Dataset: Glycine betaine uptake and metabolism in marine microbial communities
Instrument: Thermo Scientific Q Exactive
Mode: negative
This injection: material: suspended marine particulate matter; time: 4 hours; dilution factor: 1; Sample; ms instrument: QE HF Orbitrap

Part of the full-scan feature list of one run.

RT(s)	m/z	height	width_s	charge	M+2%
240	99.925	1.2e5	16	-	-
241	87.044	4.9e5	51	-	-
241	95.024	1.7e5	10	-	-
242	186.006	3.1e5	21	-	-
242	61.998	2.2e5	7	-	-
242	228.031	1.9e5	17	-	-
243	294.904	1.9e5	83	-	-
244	336.328	1.4e5	8	-	-
244	140.965	1.2e5	14	-	-
244	99.019	8.1e4	6	-	-
246	246.930	1.3e5	21	-	-
247	60.974	1.4e5	14	-	-
248	61.010	1.8e5	7	-	-
249	111.019	1.2e5	9	-	-
251	111.055	1.7e5	16	-	-
251	312.011	1.2e5	9	-	-
251	103.998	9.7e4	14	-	-
252	166.957	9.3e4	7	-	-
253	82.040	4.5e5	13	-	-
253	60.967	3.1e5	13	-	-
253	61.027	2.9e5	25	-	-
253	112.998	1.1e5	19	-	-
254	105.935	1.1e5	8	-	-
255	61.017	3.1e5	15	-	-
255	199.170	2.8e5	9	-	-
256	147.067	6.2e5	6	-	-
256	159.067	5.5e5	6	-	-
256	163.062	5.3e5	6	-	-
256	148.051	5.0e5	6	-	-
256	134.035	4.6e5	4	-	-
256	150.066	4.4e5	7	-	-
256	92.024	3.9e5	23	-	-
256	123.055	3.3e5	16	-	-
256	175.062	3.0e5	6	-	-
256	162.067	2.7e5	9	-	-
256	96.056	2.1e5	12	-	-
257	155.018	1.2e5	6	-	-
257	103.039	1.1e5	8	-	-
258	87.008	1.4e5	29	-	-
259	227.202	1.0e5	9	-	-
260	115.075	3.4e5	178	-	-
260	61.003	3.1e5	23	-	-
260	90.970	1.6e5	18	-	-
260	141.000	1.3e5	18	-	-
260	182.996	8.5e4	6	-	-
260	283.637	8.4e4	6	-	-
261	121.051	4.6e5	7	-	-
262	129.091	9.9e4	7	-	-
263	82.029	4.8e5	6	-	-
263	148.051	2.9e5	7	-	-
263	124.051	2.5e5	20	-	-
263	81.045	2.3e5	24	-	-
263	95.024	2.1e5	7	-	-
263	311.169	1.8e5	38	-	-
263	72.008	1.2e5	6	-	-
264	82.040	5.4e5	7	-	-
264	111.055	3.5e5	6	-	-
264	92.049	1.5e5	37	-	-
264	294.904	1.2e5	15	-	-
266	146.024	1.3e5	24	-	-
267	60.956	3.2e5	16	-	-
268	112.998	1.5e5	21	-	-
269	118.040	2.4e5	5	-	-
269	215.837	1.7e5	14	-	-
269	154.087	1.4e5	24	-	-
270	61.017	2.3e5	8	-	-
270	157.051	2.2e5	7	-	-
270	100.039	8.8e4	14	-	-
271	115.039	3.2e5	33	-	-
271	211.882	1.2e5	6	-	-
275	61.983	2.6e5	20	-	-
275	161.913	1.4e5	15	-	-
275	90.970	1.3e5	28	-	-
277	129.091	1.1e5	21	-	-
277	239.140	8.9e4	7	-	-
278	211.946	4.3e5	9	-	-
278	60.947	4.0e5	36	-	-
278	61.036	3.6e5	36	-	-
278	95.979	9.2e4	13	-	-
279	210.950	4.0e5	10	-	-
280	105.935	1.0e5	8	-	-
280	214.077	1.0e5	12	-	-
282	228.029	1.8e5	23	-	-
282	227.202	1.6e5	21	-	-
283	103.998	1.0e5	11	-	-
284	123.055	6.0e5	3	-	-
284	120.056	5.7e5	7	-	-
284	111.055	5.5e5	8	-	-
284	81.045	5.3e5	7	-	-
284	86.024	5.2e5	4	-	-
284	150.066	4.7e5	7	-	-
284	136.051	4.6e5	8	-	-
284	110.035	4.4e5	11	-	-
284	134.035	4.3e5	8	-	-
284	133.051	4.1e5	13	-	-
284	171.067	3.9e5	10	-	-
284	163.062	3.8e5	10	-	-
284	180.957	9.1e4	13	-	-
286	123.901	1.2e5	17	-	-
287	114.935	6.1e5	16	-	-
